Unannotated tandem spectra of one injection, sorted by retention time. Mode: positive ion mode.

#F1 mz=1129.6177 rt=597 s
#Ion m/z, Relative
226.946, 45
362.934, 53
367.327, 59
368.423, 1000
369.426, 345
370.424, 71
785.263, 208
786.264, 97
787.283, 64
801.242, 114
802.232, 43
803.281, 59
821.286, 77
921.256, 46

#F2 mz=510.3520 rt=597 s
#Ion m/z, Relative
142.085, 247
175.096, 260
232.129, 247
235.144, 292
306.893, 301
308.887, 251
397.227, 233
478.309, 247
496.367, 233
499.351, 658
500.359, 260
507.364, 525
508.358, 352
508.577, 1000

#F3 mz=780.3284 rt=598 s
#Ion m/z, Relative
135.080, 493
211.112, 507
255.097, 1000
293.182, 216
295.131, 695
465.214, 280
509.196, 575
549.223, 230
585.220, 252
625.255, 241
681.465, 220
719.297, 436
763.291, 262
764.291, 344

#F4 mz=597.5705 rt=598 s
#Ion m/z, Relative
109.101, 813
131.082, 780
151.077, 966
161.105, 763
232.129, 864
237.240, 864
339.186, 864
451.317, 847
517.256, 797
530.402, 1000
538.335, 780
559.425, 780
595.324, 847
595.357, 847

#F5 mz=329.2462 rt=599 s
#Ion m/z, Relative
96.089, 46
101.076, 35
256.261, 40
267.269, 40
268.270, 35
282.275, 40
285.277, 59
286.281, 101
287.294, 40
299.025, 37
326.337, 53
327.152, 57
327.345, 65
329.242, 1000

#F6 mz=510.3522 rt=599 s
#Ion m/z, Relative
244.116, 454
270.314, 557
294.277, 602
330.323, 488
375.289, 602
381.177, 534
381.799, 500
437.238, 568
450.328, 511
471.470, 488
489.805, 488
508.369, 659
508.440, 488
508.576, 1000

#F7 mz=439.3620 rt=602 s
#Ion m/z, Relative
105.067, 26
147.117, 28
150.098, 29
165.124, 25
179.067, 23
287.232, 47
291.274, 26
301.217, 33
329.238, 27
357.337, 23
371.162, 35
437.328, 26
437.401, 31
439.357, 1000

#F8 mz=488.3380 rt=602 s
#Ion m/z, Relative
139.036, 341
165.088, 310
188.013, 326
235.132, 372
281.960, 310
283.242, 349
316.858, 318
341.246, 434
351.197, 481
447.327, 543
477.844, 333
485.348, 1000
486.352, 450
486.454, 535

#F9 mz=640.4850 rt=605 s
#Ion m/z, Relative
226.950, 600
287.192, 571
303.111, 514
321.201, 552
348.011, 505
394.242, 514
437.150, 505
460.795, 486
473.355, 486
599.421, 619
620.492, 486
622.468, 895
637.376, 686
637.451, 1000

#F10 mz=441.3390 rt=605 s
#Ion m/z, Relative
95.100, 475
121.107, 525
185.033, 414
200.063, 606
203.186, 515
262.905, 586
282.291, 434
301.218, 545
329.242, 515
371.155, 525
389.165, 434
389.754, 414
401.037, 454
439.355, 1000

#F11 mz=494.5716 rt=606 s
#Ion m/z, Relative
137.132, 208
166.048, 199
169.197, 208
223.195, 199
226.949, 1000
288.923, 403
329.701, 288
357.156, 234
362.918, 212
372.721, 217
433.337, 208
453.325, 270
482.830, 296
492.375, 221

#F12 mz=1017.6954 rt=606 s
#Ion m/z, Relative
162.112, 436
168.137, 495
187.146, 426
226.949, 1000
359.254, 525
397.204, 554
581.304, 713
582.314, 841
595.357, 485
768.640, 465
921.464, 445
951.321, 545
972.493, 455
977.334, 505

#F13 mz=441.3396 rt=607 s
#Ion m/z, Relative
121.098, 548
177.114, 562
240.812, 603
271.242, 548
305.169, 671
306.889, 616
327.258, 589
397.259, 712
398.351, 534
400.308, 548
423.353, 548
438.341, 548
439.210, 562
439.343, 1000

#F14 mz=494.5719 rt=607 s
#Ion m/z, Relative
138.055, 324
188.051, 532
189.057, 360
226.950, 1000
280.171, 338
309.216, 431
313.689, 331
329.695, 784
330.221, 410
362.930, 381
375.200, 381
395.306, 324
430.984, 345
490.831, 590

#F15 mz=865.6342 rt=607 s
#Ion m/z, Relative
226.958, 80
245.187, 80
309.170, 76
351.177, 74
362.924, 76
374.245, 83
537.181, 88
715.172, 86
743.851, 82
796.759, 99
805.525, 79
845.426, 79
863.586, 101
865.623, 1000

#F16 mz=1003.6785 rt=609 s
#Ion m/z, Relative
121.105, 290
158.964, 379
195.067, 302
204.095, 302
226.949, 1000
390.320, 302
430.907, 302
566.899, 331
571.337, 485
743.395, 302
797.512, 302
814.379, 343
999.704, 390
1001.610, 302

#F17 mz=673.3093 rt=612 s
#Ion m/z, Relative
191.106, 106
226.947, 148
255.055, 103
268.861, 173
373.363, 103
417.237, 106
529.669, 106
571.446, 148
599.255, 103
601.272, 115
653.921, 108
670.468, 164
671.411, 139
673.301, 1000

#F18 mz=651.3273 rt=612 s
#Ion m/z, Relative
226.950, 107
446.887, 71
474.237, 52
531.255, 58
559.263, 196
560.272, 82
573.281, 52
591.236, 53
633.310, 276
634.310, 169
635.315, 85
648.446, 76
649.461, 95
651.318, 1000

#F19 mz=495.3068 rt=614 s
#Ion m/z, Relative
202.974, 276
215.078, 283
226.949, 1000
330.901, 366
338.314, 283
362.917, 304
374.199, 324
376.277, 283
395.314, 331
471.279, 283
471.802, 304
487.798, 283
493.246, 310
493.382, 524

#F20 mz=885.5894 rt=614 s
#Ion m/z, Relative
226.951, 40
413.265, 408
414.270, 147
415.276, 29
494.563, 137
495.299, 1000
495.567, 52
496.301, 341
496.407, 28
497.310, 65
498.370, 37
513.306, 34
536.320, 24
885.577, 42

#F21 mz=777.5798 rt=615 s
#Ion m/z, Relative
301.146, 32
305.177, 43
385.213, 30
385.240, 27
386.389, 32
389.304, 32
392.273, 27
393.297, 176
413.265, 163
595.304, 28
651.516, 31
774.448, 40
775.600, 31
777.569, 1000

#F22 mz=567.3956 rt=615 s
#Ion m/z, Relative
158.962, 399
207.100, 312
226.951, 948
229.068, 1000
230.069, 322
230.929, 265
249.156, 250
250.158, 288
294.934, 265
362.923, 952
430.908, 765
433.198, 245
533.819, 245
565.350, 361

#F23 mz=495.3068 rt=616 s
#Ion m/z, Relative
90.973, 53
135.115, 52
139.043, 56
158.962, 61
172.125, 64
210.067, 58
226.952, 138
270.310, 98
332.410, 54
362.924, 74
401.835, 64
413.264, 151
414.273, 87
495.301, 1000

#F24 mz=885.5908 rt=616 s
#Ion m/z, Relative
144.090, 83
226.950, 130
413.267, 359
430.925, 130
494.564, 353
495.298, 1000
495.565, 179
495.677, 92
496.300, 420
496.569, 99
497.310, 164
498.314, 86
644.317, 87
885.582, 133

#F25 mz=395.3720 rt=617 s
#Ion m/z, Relative
109.099, 280
133.100, 468
145.099, 901
150.023, 361
159.116, 803
160.118, 212
163.144, 212
179.181, 209
201.161, 318
213.163, 264
255.209, 430
288.276, 235
289.286, 266
393.297, 1000

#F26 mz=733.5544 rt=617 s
#Ion m/z, Relative
158.961, 625
164.107, 778
226.951, 1000
277.141, 751
286.965, 639
298.877, 639
413.263, 959
427.273, 597
494.557, 862
519.376, 945
567.248, 597
589.524, 681
599.430, 792
729.594, 792

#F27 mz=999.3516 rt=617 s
#Ion m/z, Relative
135.082, 441
149.097, 451
180.091, 480
188.051, 539
255.106, 833
368.231, 441
378.922, 471
395.235, 529
443.239, 480
451.371, 520
485.071, 461
693.426, 529
774.373, 451
997.697, 1000

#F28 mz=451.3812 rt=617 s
#Ion m/z, Relative
197.085, 56
225.070, 67
261.021, 54
280.951, 79
301.681, 57
347.250, 76
369.223, 62
407.408, 78
409.242, 62
413.263, 1000
414.271, 218
448.252, 79
449.327, 107
449.362, 88

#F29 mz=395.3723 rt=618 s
#Ion m/z, Relative
121.099, 345
131.083, 335
133.100, 695
145.099, 1000
147.115, 851
149.021, 331
159.116, 880
165.161, 491
187.148, 749
201.159, 509
213.162, 360
241.191, 640
255.211, 807
393.293, 989

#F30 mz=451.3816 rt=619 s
#Ion m/z, Relative
121.100, 183
139.027, 143
157.103, 215
189.004, 143
257.211, 133
259.011, 176
262.021, 151
324.326, 179
360.182, 147
360.329, 136
413.263, 1000
446.038, 147
448.357, 147
449.290, 136

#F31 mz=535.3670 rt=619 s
#Ion m/z, Relative
147.091, 605
208.092, 704
213.043, 568
221.127, 617
226.954, 593
227.062, 605
238.080, 556
311.122, 642
419.341, 629
495.302, 963
496.292, 605
533.329, 1000
533.372, 568
533.427, 988

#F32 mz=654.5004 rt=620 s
#Ion m/z, Relative
124.080, 460
226.951, 1000
263.126, 690
304.155, 374
354.243, 374
368.244, 532
371.148, 410
388.403, 396
592.485, 575
594.503, 518
636.471, 582
637.504, 439
652.444, 374
652.501, 547

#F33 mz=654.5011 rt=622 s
#Ion m/z, Relative
135.967, 478
217.088, 418
234.123, 448
257.103, 351
319.225, 351
353.238, 395
369.240, 724
586.440, 380
589.191, 448
592.487, 821
595.493, 410
636.484, 716
637.490, 1000
651.459, 485

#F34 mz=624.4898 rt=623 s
#Ion m/z, Relative
100.076, 674
168.166, 489
235.129, 744
309.275, 535
322.347, 547
352.244, 640
397.093, 523
420.882, 500
522.288, 512
538.501, 523
553.411, 523
554.385, 512
606.468, 977
621.434, 1000

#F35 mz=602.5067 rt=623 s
#Ion m/z, Relative
98.077, 263
226.955, 349
248.240, 323
272.257, 560
294.243, 323
312.252, 642
356.276, 315
374.302, 254
461.240, 228
468.053, 259
566.474, 530
584.488, 1000
585.492, 293
600.388, 513

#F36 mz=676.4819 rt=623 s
#Ion m/z, Relative
148.008, 261
155.019, 299
161.125, 242
173.132, 223
226.953, 374
289.137, 223
330.238, 502
336.929, 256
372.248, 1000
373.244, 237
404.922, 517
673.459, 313
674.371, 237
674.432, 332

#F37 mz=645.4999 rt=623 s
#Ion m/z, Relative
108.017, 43
158.022, 32
159.022, 28
184.890, 28
233.919, 28
317.207, 112
318.204, 47
359.215, 72
374.226, 29
628.440, 33
642.410, 28
643.490, 33
643.885, 30
645.492, 1000

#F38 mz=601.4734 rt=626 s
#Ion m/z, Relative
165.052, 719
165.128, 695
219.111, 561
224.133, 610
226.950, 1000
250.104, 597
262.215, 597
292.191, 597
329.247, 597
362.926, 671
431.302, 683
586.491, 610
599.432, 683
599.570, 1000

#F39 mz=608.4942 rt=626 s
#Ion m/z, Relative
158.962, 1000
207.103, 558
258.896, 495
297.234, 453
340.327, 505
354.265, 495
382.207, 442
497.388, 610
547.335, 474
554.258, 810
562.862, 642
576.374, 495
593.557, 516
600.916, 442

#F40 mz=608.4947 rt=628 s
#Ion m/z, Relative
162.898, 597
200.858, 597
203.235, 612
226.960, 672
242.933, 657
319.150, 597
336.260, 657
341.084, 642
355.200, 747
356.209, 642
430.910, 657
532.427, 612
594.411, 747
606.507, 1000

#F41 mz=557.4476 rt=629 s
#Ion m/z, Relative
226.945, 639
240.189, 639
265.076, 584
280.077, 1000
281.092, 708
282.278, 722
301.076, 736
352.249, 667
365.278, 722
374.230, 667
539.416, 611
554.373, 653
555.308, 625
555.424, 694

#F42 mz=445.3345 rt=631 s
#Ion m/z, Relative
107.097, 58
123.115, 43
135.052, 45
226.950, 54
263.268, 39
297.187, 54
344.131, 53
363.279, 49
378.907, 38
383.357, 40
442.302, 47
442.358, 37
443.339, 51
445.329, 1000

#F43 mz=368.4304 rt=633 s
#Ion m/z, Relative
139.149, 224
184.890, 458
185.202, 193
226.036, 188
277.109, 229
277.871, 229
280.232, 266
301.173, 198
321.241, 239
322.243, 167
324.315, 224
365.263, 219
366.150, 234
366.267, 1000

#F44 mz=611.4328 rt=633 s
#Ion m/z, Relative
133.986, 112
158.962, 91
226.948, 93
239.163, 91
274.148, 89
311.313, 102
341.059, 89
385.245, 89
422.331, 94
491.344, 102
569.372, 175
608.877, 91
609.441, 207
611.424, 1000

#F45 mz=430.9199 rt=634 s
#Ion m/z, Relative
133.100, 140
146.107, 110
158.965, 176
222.901, 101
226.949, 1000
329.282, 169
333.314, 99
383.368, 167
394.361, 98
411.362, 110
412.360, 181
416.745, 101
428.736, 117
429.372, 290

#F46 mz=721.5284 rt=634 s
#Ion m/z, Relative
220.067, 117
226.948, 245
266.075, 93
270.050, 93
315.110, 95
364.274, 99
377.314, 93
429.139, 117
538.358, 115
685.432, 105
718.610, 107
718.816, 136
719.816, 101
721.522, 1000

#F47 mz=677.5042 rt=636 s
#Ion m/z, Relative
200.949, 99
219.105, 95
221.072, 95
277.138, 97
298.169, 90
330.230, 114
372.243, 122
385.107, 105
472.899, 148
543.460, 90
674.456, 108
675.445, 219
675.481, 172
677.495, 1000

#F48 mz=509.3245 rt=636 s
#Ion m/z, Relative
194.109, 489
226.251, 489
226.951, 837
283.275, 424
306.903, 554
386.316, 576
414.789, 576
444.867, 424
467.352, 913
468.356, 750
470.350, 663
492.513, 544
506.379, 642
507.360, 1000

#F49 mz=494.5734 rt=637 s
#Ion m/z, Relative
158.965, 699
226.948, 1000
235.123, 388
250.180, 437
294.933, 427
362.923, 699
379.848, 398
451.348, 981
451.401, 417
452.356, 670
470.374, 718
491.299, 466
491.417, 476
492.441, 446

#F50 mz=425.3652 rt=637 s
#Ion m/z, Relative
105.069, 41
107.051, 56
107.083, 43
131.088, 41
137.095, 51
149.116, 43
187.116, 48
190.999, 48
201.165, 40
267.212, 47
303.259, 53
339.270, 50
389.321, 46
425.359, 1000

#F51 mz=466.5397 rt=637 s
#Ion m/z, Relative
139.153, 903
226.955, 790
229.079, 758
334.823, 742
360.787, 677
365.262, 1000
379.274, 693
414.387, 661
434.951, 645
447.413, 726
448.388, 645
452.382, 677
463.332, 645
464.446, 758

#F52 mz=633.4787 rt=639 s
#Ion m/z, Relative
158.962, 1000
163.140, 268
226.950, 804
245.123, 346
342.283, 296
351.226, 324
362.929, 358
426.356, 268
428.887, 268
430.915, 788
569.370, 453
616.591, 302
630.452, 469
631.447, 615

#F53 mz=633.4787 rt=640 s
#Ion m/z, Relative
158.963, 592
159.962, 239
171.066, 166
186.080, 150
226.952, 1000
284.197, 150
309.941, 153
310.354, 150
362.924, 494
430.910, 589
471.375, 150
498.909, 233
569.386, 150
631.443, 264

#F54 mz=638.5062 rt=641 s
#Ion m/z, Relative
158.965, 207
226.951, 702
362.925, 486
430.915, 548
498.914, 238
569.376, 1000
570.383, 207
618.724, 191
635.434, 219
635.470, 714
635.906, 235
636.123, 179
636.388, 207
636.454, 285

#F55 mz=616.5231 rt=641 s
#Ion m/z, Relative
226.953, 216
266.248, 188
286.273, 284
294.245, 475
295.239, 266
312.253, 291
370.295, 216
400.305, 191
580.489, 194
598.497, 1000
599.503, 459
600.491, 194
613.494, 272
614.456, 253

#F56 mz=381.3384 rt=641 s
#Ion m/z, Relative
99.053, 460
147.940, 420
206.977, 500
222.138, 450
240.167, 400
249.152, 470
287.151, 420
324.162, 430
326.226, 490
336.720, 410
347.232, 1000
379.163, 410
379.221, 630
379.283, 440

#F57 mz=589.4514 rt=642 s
#Ion m/z, Relative
184.888, 972
209.096, 676
225.076, 704
238.951, 733
241.069, 620
252.879, 845
307.151, 690
337.158, 972
494.946, 648
524.841, 873
546.820, 760
587.405, 845
587.483, 1000
587.565, 648

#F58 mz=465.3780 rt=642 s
#Ion m/z, Relative
135.112, 439
184.885, 463
195.067, 646
226.948, 1000
243.280, 537
260.934, 451
297.142, 476
339.241, 451
357.262, 488
383.664, 537
427.294, 585
463.264, 524
463.365, 549
463.408, 805

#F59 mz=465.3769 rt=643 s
#Ion m/z, Relative
135.114, 9
145.097, 9
158.959, 13
226.952, 17
227.949, 9
382.262, 9
420.198, 10
438.046, 10
462.338, 11
462.418, 8
463.335, 11
463.362, 19
463.411, 18
465.370, 1000

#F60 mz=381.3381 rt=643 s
#Ion m/z, Relative
143.105, 34
226.962, 65
235.096, 32
237.185, 40
245.228, 39
256.210, 32
257.844, 34
311.070, 31
328.985, 35
347.210, 30
347.350, 35
356.250, 36
381.333, 1000

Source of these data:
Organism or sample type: Cyanobacteria
MS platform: maXis
Preparation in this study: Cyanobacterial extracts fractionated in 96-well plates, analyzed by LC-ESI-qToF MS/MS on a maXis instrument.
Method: LC-ESI-qToF MS/MS, maXis
Data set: Cyanobacteria
